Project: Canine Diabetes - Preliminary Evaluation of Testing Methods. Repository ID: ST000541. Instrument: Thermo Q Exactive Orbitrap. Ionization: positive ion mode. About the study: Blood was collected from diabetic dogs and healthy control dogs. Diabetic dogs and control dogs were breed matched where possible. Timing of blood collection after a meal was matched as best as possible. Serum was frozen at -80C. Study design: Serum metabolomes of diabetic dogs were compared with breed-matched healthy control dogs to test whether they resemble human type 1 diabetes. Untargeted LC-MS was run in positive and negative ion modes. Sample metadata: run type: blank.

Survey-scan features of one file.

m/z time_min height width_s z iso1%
83.517 7.89 2.1e5 1 - -
73.532 7.89 1.3e5 3 - -
88.509 7.89 8.3e4 2 - -
91.504 7.89 6.5e4 1 - -
90.507 7.90 1.4e5 3 - -
83.037 7.90 6.3e4 3 - -
141.044 7.91 6.7e4 6 - -
77.999 7.92 1.7e5 2 - -
84.044 7.92 8.6e4 36 - -
83.517 7.92 2.1e5 2 - -
88.509 7.92 9.3e4 1 - -
82.019 7.93 1.0e5 3 - -
73.532 7.93 1.2e5 1 - -
90.548 7.93 1.2e5 5 - -
102.061 7.94 2.6e5 12 - -
95.044 7.94 2.0e5 3 - -
91.524 7.94 1.7e5 10 - -
90.507 7.94 1.5e5 1 - -
90.503 7.95 1.3e5 1 - -
90.009 7.95 8.4e4 18 - -
88.509 7.96 9.7e4 3 - -
90.506 7.96 1.5e5 2 - -
77.999 7.97 1.8e5 5 - -
73.532 7.97 1.2e5 4 - -
91.505 7.97 7.2e4 10 - -
446.259 7.97 7.0e4 2 - -
337.089 7.97 1.3e5 3 - -
101.925 7.97 6.2e4 2 - -
83.517 7.98 2.3e5 2 - -
476.306 7.98 2.1e5 2 1 25
90.009 7.98 7.1e4 2 - -
102.141 7.98 7.7e4 2 - -
79.018 7.99 4.3e5 6 - -
88.509 8.00 8.9e4 2 - -
95.044 8.01 2.4e5 10 - -
136.112 8.01 1.0e5 2 - -
102.006 8.01 2.8e5 11 - -
70.514 8.01 6.7e4 10 - -
155.117 8.02 1.2e5 2 - -
84.064 8.04 1.6e5 70 - -
90.507 8.04 1.5e5 2 - -
90.548 8.04 1.3e5 28 - -
77.999 8.05 1.6e5 3 - -
83.517 8.06 2.1e5 2 - -
102.006 8.07 2.6e5 15 - -
73.532 8.07 1.2e5 1 - -
90.009 8.07 8.2e4 17 - -
144.020 8.07 9.0e4 12 - -
91.504 8.07 7.1e4 3 - -
82.518 8.09 9.5e4 8 - -
102.142 8.09 6.4e4 2 - -
79.018 8.10 4.3e5 2 - -
77.999 8.10 1.7e5 1 - -
89.035 8.10 6.7e4 70 - -
520.332 8.10 1.5e5 2 1 30
127.111 8.10 1.3e5 6 - -
109.101 8.10 1.0e5 6 - -
90.506 8.11 1.6e5 2 - -
73.532 8.11 1.1e5 2 - -
83.517 8.12 2.1e5 3 - -
102.062 8.12 2.4e5 4 - -
90.507 8.12 1.8e5 2 - -
88.509 8.12 9.4e4 8 - -
330.203 8.13 9.0e4 2 - -
167.033 8.13 9.2e4 3 - -
149.023 8.14 2.2e5 16 - -
269.172 8.14 6.4e4 2 - -
88.076 8.15 2.1e5 15 - -
79.018 8.16 3.9e5 1 - -
95.044 8.16 2.1e5 2 - -
279.156 8.16 6.3e4 4 - -
169.086 8.17 1.2e5 9 - -
88.509 8.18 1.0e5 2 - -
79.018 8.18 3.8e5 1 - -
77.999 8.18 1.6e5 3 - -
73.532 8.18 1.3e5 4 - -
79.018 8.19 4.2e5 2 - -
83.517 8.20 2.4e5 3 - -
102.143 8.20 6.4e4 1 - -
564.358 8.20 9.0e4 2 1 27
427.185 8.20 8.5e4 2 1 35
73.532 8.21 1.3e5 2 - -
95.044 8.21 2.1e5 3 - -
83.517 8.21 2.3e5 2 - -
77.999 8.21 1.7e5 3 - -
88.509 8.21 9.1e4 5 - -
102.006 8.22 2.9e5 32 - -
91.505 8.22 7.8e4 4 - -
90.507 8.22 1.9e5 2 - -
188.128 8.23 1.1e5 2 - -
170.117 8.23 9.6e4 2 - -
79.018 8.24 3.8e5 3 - -
120.055 8.24 7.0e4 4 - -
83.517 8.25 2.3e5 2 - -
249.494 8.25 7.0e4 1 - -
91.524 8.25 1.9e5 16 - -
102.141 8.26 6.5e4 4 - -
79.018 8.27 3.8e5 2 - -
73.532 8.27 1.2e5 3 - -
90.507 8.28 1.8e5 2 - -
91.504 8.28 8.2e4 2 - -
391.283 8.28 7.1e4 152 - -
83.517 8.28 2.1e5 2 - -
82.518 8.29 7.0e4 3 - -
91.504 8.29 6.7e4 2 - -
73.532 8.30 1.2e5 2 - -
83.037 8.30 6.4e4 11 - -
77.999 8.31 1.6e5 2 - -
79.018 8.32 3.8e5 2 - -
83.517 8.33 2.3e5 4 - -
231.122 8.34 8.0e4 3 - -
79.018 8.35 3.6e5 2 - -
137.132 8.35 1.9e5 4 1 14
271.115 8.35 6.1e4 4 - -
249.243 8.35 9.4e4 7 - -
90.549 8.35 1.1e5 17 - -
90.507 8.36 1.7e5 2 - -
73.532 8.36 1.5e5 5 - -
91.504 8.36 8.6e4 2 - -
82.518 8.36 7.7e4 9 - -
99.014 8.37 2.9e5 5 - -
79.018 8.37 3.5e5 1 - -
151.111 8.37 1.1e5 4 - -
91.504 8.38 6.1e4 2 - -
209.114 8.38 4.3e5 4 1 10
172.133 8.38 2.3e5 12 - -
150.127 8.38 1.3e5 4 1 8
88.509 8.38 9.4e4 5 - -
169.122 8.39 1.8e5 6 - -
168.109 8.39 1.6e5 2 2 24
91.524 8.40 1.4e5 2 - -
79.018 8.40 3.7e5 2 - -
91.504 8.40 8.4e4 3 - -
77.999 8.40 1.6e5 5 - -
235.093 8.40 1.2e5 8 - -
90.507 8.41 1.9e5 3 - -
91.524 8.41 1.7e5 52 - -
102.008 8.41 2.3e5 3 - -
88.509 8.41 9.0e4 2 - -
102.141 8.41 7.2e4 2 - -
273.166 8.41 3.7e5 4 1 13
251.185 8.41 3.0e5 4 1 15
83.517 8.41 2.1e5 1 - -
83.037 8.41 6.1e4 3 - -
82.019 8.42 1.2e5 9 - -
79.018 8.43 3.4e5 2 - -
133.065 8.44 1.4e5 2 - -
145.122 8.44 3.0e5 2 1 10
77.999 8.44 1.4e5 1 - -
153.578 8.44 1.2e5 2 - -
95.044 8.45 2.3e5 9 - -
90.507 8.45 2.0e5 3 - -
88.509 8.45 9.4e4 2 - -
73.532 8.45 1.2e5 2 - -
95.044 8.48 2.2e5 3 - -
79.018 8.48 3.6e5 3 - -
90.506 8.48 1.8e5 1 - -
459.256 8.49 7.8e4 3 1 35
397.175 8.49 7.7e4 2 1 17
128.107 8.49 6.2e4 17 - -
207.159 8.49 2.6e5 8 1 14
224.185 8.49 6.3e4 6 - -
229.141 8.49 2.5e5 7 1 11
238.114 8.49 1.0e5 2 - -
221.609 8.49 9.4e4 2 2 31
437.273 8.49 6.4e4 2 - -
79.018 8.50 3.3e5 2 - -
73.532 8.50 1.3e5 2 - -
125.096 8.50 7.9e4 22 - -
83.517 8.50 2.1e5 2 - -
88.076 8.51 2.3e5 20 - -
73.532 8.52 1.3e5 2 - -
143.106 8.52 1.0e5 20 - -
363.237 8.53 1.7e5 2 1 19
77.999 8.54 1.8e5 6 - -
73.532 8.54 1.2e5 1 - -
277.068 8.55 7.0e4 3 - -
95.044 8.56 2.5e5 4 - -
101.925 8.56 8.7e4 2 - -
102.141 8.56 1.1e5 2 - -
83.517 8.57 2.6e5 3 - -
157.086 8.57 2.3e5 3 1 6
175.096 8.57 1.0e5 3 - -
91.504 8.57 9.0e4 2 - -
70.514 8.57 7.0e4 10 - -
168.565 8.57 9.2e4 3 2 27
148.553 8.57 8.9e4 3 - -
90.507 8.57 2.0e5 7 - -
101.928 8.57 6.2e4 3 - -
79.018 8.59 3.3e5 1 - -
109.042 8.60 2.5e5 57 - -
88.076 8.60 2.3e5 6 - -
95.044 8.60 2.3e5 5 - -
83.517 8.60 2.2e5 2 - -
73.532 8.60 1.3e5 2 - -
77.998 8.60 1.5e5 3 - -
82.518 8.60 7.8e4 8 - -
79.018 8.61 3.3e5 4 - -
88.509 8.61 1.1e5 6 - -
91.504 8.61 8.3e4 4 - -
